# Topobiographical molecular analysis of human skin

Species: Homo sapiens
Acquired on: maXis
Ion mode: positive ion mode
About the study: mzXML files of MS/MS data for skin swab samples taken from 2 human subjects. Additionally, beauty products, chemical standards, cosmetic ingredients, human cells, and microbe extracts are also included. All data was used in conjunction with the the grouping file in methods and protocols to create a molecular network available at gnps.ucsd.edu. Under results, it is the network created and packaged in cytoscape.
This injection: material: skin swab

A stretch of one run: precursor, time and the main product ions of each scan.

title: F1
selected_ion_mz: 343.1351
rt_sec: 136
mz_array: [105.032, 106.035, 107.034, 109.028, 133.019, 135.045, 145.049, 147.110, 153.052, 163.074, 164.077, 172.115, 181.053, 182.045, 185.074, 193.113, 203.088, 205.118, 211.234, 222.079, 230.105, 245.185, 250.069, 267.016, 280.193, 283.179, 293.033, 300.244, 305.149, 315.187, 325.096, 326.034, 327.196, 335.198, 341.150, 341.189]
intensity_array: [36, 4, 3, 2, 2, 2, 2, 3, 3, 100, 16, 2, 3, 2, 2, 3, 2, 2, 3, 3, 2, 3, 3, 2, 2, 2, 2, 2, 3, 2, 3, 2, 6, 3, 2, 5]

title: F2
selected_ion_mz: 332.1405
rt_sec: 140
mz_array: [105.031, 107.037, 119.048, 121.065, 141.958, 149.059, 149.132, 150.062, 151.034, 151.070, 172.112, 182.069, 197.059, 213.099, 223.066, 228.155, 239.085, 255.045, 277.120, 277.176, 292.121, 297.124, 301.085, 310.080, 313.165, 313.198, 330.237]
intensity_array: [23, 4, 4, 4, 3, 100, 4, 10, 3, 3, 4, 4, 4, 3, 4, 3, 3, 4, 3, 3, 4, 3, 4, 3, 4, 2, 4]

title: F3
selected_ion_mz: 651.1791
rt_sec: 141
mz_array: [247.226, 248.080, 262.011, 267.104, 307.104, 307.143, 329.186, 337.053, 337.103, 338.106, 339.078, 339.107, 342.083, 351.141, 352.047, 365.139, 371.129, 378.032, 421.153, 445.025, 479.032, 535.967, 568.723, 591.201, 629.543, 649.366]
intensity_array: [7, 5, 6, 6, 7, 6, 6, 6, 100, 19, 7, 9, 6, 7, 6, 17, 6, 7, 5, 6, 6, 5, 6, 8, 7, 7]

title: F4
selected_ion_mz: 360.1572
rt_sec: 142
mz_array: [93.986, 105.032, 106.033, 114.102, 137.055, 146.088, 159.084, 161.059, 162.062, 163.074, 164.078, 165.084, 177.109, 191.071, 205.099, 207.034, 208.071, 215.051, 217.086, 219.091, 223.081, 231.138, 235.066, 239.125, 259.081, 263.100, 265.087, 287.077, 297.045, 313.070, 319.675, 332.202, 335.245, 342.238, 349.143, 358.202]
intensity_array: [2, 25, 3, 2, 2, 2, 2, 2, 3, 100, 11, 4, 2, 2, 2, 2, 2, 2, 2, 2, 3, 2, 2, 2, 2, 2, 2, 2, 2, 2, 2, 2, 2, 2, 2, 2]

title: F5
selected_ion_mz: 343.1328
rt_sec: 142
mz_array: [99.935, 105.033, 106.036, 108.020, 121.100, 123.077, 149.059, 151.986, 158.115, 162.987, 163.043, 163.073, 164.077, 171.010, 173.130, 177.095, 181.043, 182.051, 189.119, 220.030, 221.111, 225.090, 239.054, 246.099, 248.983, 251.089, 259.131, 281.199, 284.992, 289.183, 301.137, 306.996, 325.099, 327.115, 341.101]
intensity_array: [3, 28, 10, 4, 4, 3, 4, 4, 4, 3, 4, 100, 16, 4, 3, 4, 6, 4, 3, 3, 4, 3, 4, 4, 4, 4, 4, 3, 3, 3, 3, 3, 4, 3, 2]

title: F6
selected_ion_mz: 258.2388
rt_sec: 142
mz_array: [103.076, 105.034, 112.123, 113.058, 117.067, 117.088, 121.034, 125.098, 137.061, 147.063, 147.118, 158.123, 163.070, 165.085, 173.159, 178.992, 179.144, 188.093, 200.211, 201.180, 217.081, 217.959, 219.214, 221.149, 223.124, 225.105, 229.090, 233.048, 239.038, 239.129, 240.134, 241.141, 241.217, 243.157, 256.171, 256.231]
intensity_array: [42, 44, 75, 35, 38, 36, 40, 51, 38, 45, 36, 36, 53, 36, 38, 36, 40, 40, 58, 65, 76, 38, 42, 40, 38, 40, 38, 42, 45, 100, 36, 40, 56, 44, 42, 36]

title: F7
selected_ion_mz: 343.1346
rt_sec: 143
mz_array: [105.033, 107.043, 139.038, 152.062, 153.085, 160.078, 163.075, 164.077, 165.083, 173.089, 174.066, 176.107, 181.046, 183.050, 189.122, 190.102, 195.010, 247.048, 247.112, 251.054, 259.119, 261.059, 279.109, 281.105, 299.099, 310.122, 313.098, 322.861, 323.104, 329.194, 339.108, 341.097, 341.155, 341.190, 341.266, 343.140]
intensity_array: [31, 3, 2, 2, 3, 3, 100, 13, 6, 2, 2, 3, 6, 4, 2, 3, 2, 2, 3, 2, 2, 2, 3, 2, 3, 2, 3, 3, 3, 3, 3, 4, 3, 2, 2, 3]

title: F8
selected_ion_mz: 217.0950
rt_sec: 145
mz_array: [105.030, 111.042, 111.079, 112.043, 113.961, 114.024, 127.073, 133.053, 135.116, 137.092, 141.048, 145.083, 154.121, 155.038, 155.070, 155.106, 156.069, 158.956, 160.988, 162.113, 168.994, 173.080, 174.082, 179.016, 181.839, 181.981, 183.106, 189.130, 197.009, 198.126, 199.051, 199.098, 200.101, 201.124, 204.055, 215.136]
intensity_array: [7, 59, 4, 4, 6, 5, 5, 6, 8, 5, 4, 5, 5, 4, 67, 6, 5, 5, 7, 5, 4, 100, 12, 5, 4, 5, 7, 5, 12, 5, 5, 5, 5, 4, 5, 8]

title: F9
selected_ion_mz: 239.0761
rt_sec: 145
mz_array: [94.061, 95.085, 105.032, 111.079, 120.078, 121.063, 123.117, 133.100, 134.041, 163.073, 163.111, 165.162, 166.083, 173.094, 175.095, 177.093, 192.095, 195.104, 202.066, 209.061, 213.126, 220.092, 223.138, 237.103, 237.223]
intensity_array: [30, 38, 45, 33, 89, 55, 29, 25, 37, 100, 32, 29, 22, 36, 30, 26, 27, 26, 34, 36, 34, 27, 27, 26, 34]

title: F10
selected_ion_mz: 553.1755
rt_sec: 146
mz_array: [99.043, 137.057, 144.994, 180.087, 181.048, 181.121, 197.045, 204.033, 210.152, 215.132, 230.024, 231.047, 239.089, 239.122, 257.101, 273.130, 290.032, 291.035, 317.947, 337.104, 338.107, 339.108, 347.156, 355.075, 355.108, 365.125, 371.095, 408.174, 527.504, 527.783, 530.985, 550.275, 550.620, 550.956, 551.200, 551.271]
intensity_array: [10, 7, 9, 7, 8, 7, 8, 9, 7, 6, 7, 7, 6, 12, 6, 7, 6, 8, 9, 100, 24, 7, 17, 9, 6, 8, 7, 8, 7, 7, 8, 7, 8, 6, 7, 5]

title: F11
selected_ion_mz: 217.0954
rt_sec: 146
mz_array: [89.062, 95.084, 105.031, 106.034, 111.043, 112.043, 124.045, 127.075, 128.985, 129.051, 133.106, 135.012, 139.064, 141.953, 149.066, 151.110, 155.068, 169.069, 170.984, 173.080, 173.992, 174.082, 183.101, 185.046, 186.064, 188.101, 188.920, 195.047, 195.077, 197.193, 199.096, 200.101, 201.110, 207.080, 215.018, 215.137]
intensity_array: [7, 8, 9, 7, 51, 6, 8, 7, 7, 32, 7, 8, 7, 7, 8, 8, 94, 7, 10, 100, 6, 27, 6, 7, 11, 6, 7, 8, 8, 6, 42, 6, 7, 7, 8, 29]

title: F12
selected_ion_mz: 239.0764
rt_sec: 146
mz_array: [95.047, 95.082, 103.053, 105.032, 107.080, 109.101, 120.078, 121.079, 121.098, 125.097, 133.079, 151.144, 163.073, 164.077, 167.084, 185.046, 192.100, 205.085, 215.264, 218.036, 219.091, 220.207, 227.084, 232.097, 233.116, 237.114]
intensity_array: [16, 15, 33, 100, 15, 17, 34, 15, 16, 18, 15, 15, 36, 18, 15, 17, 36, 15, 15, 15, 15, 16, 15, 15, 15, 19]
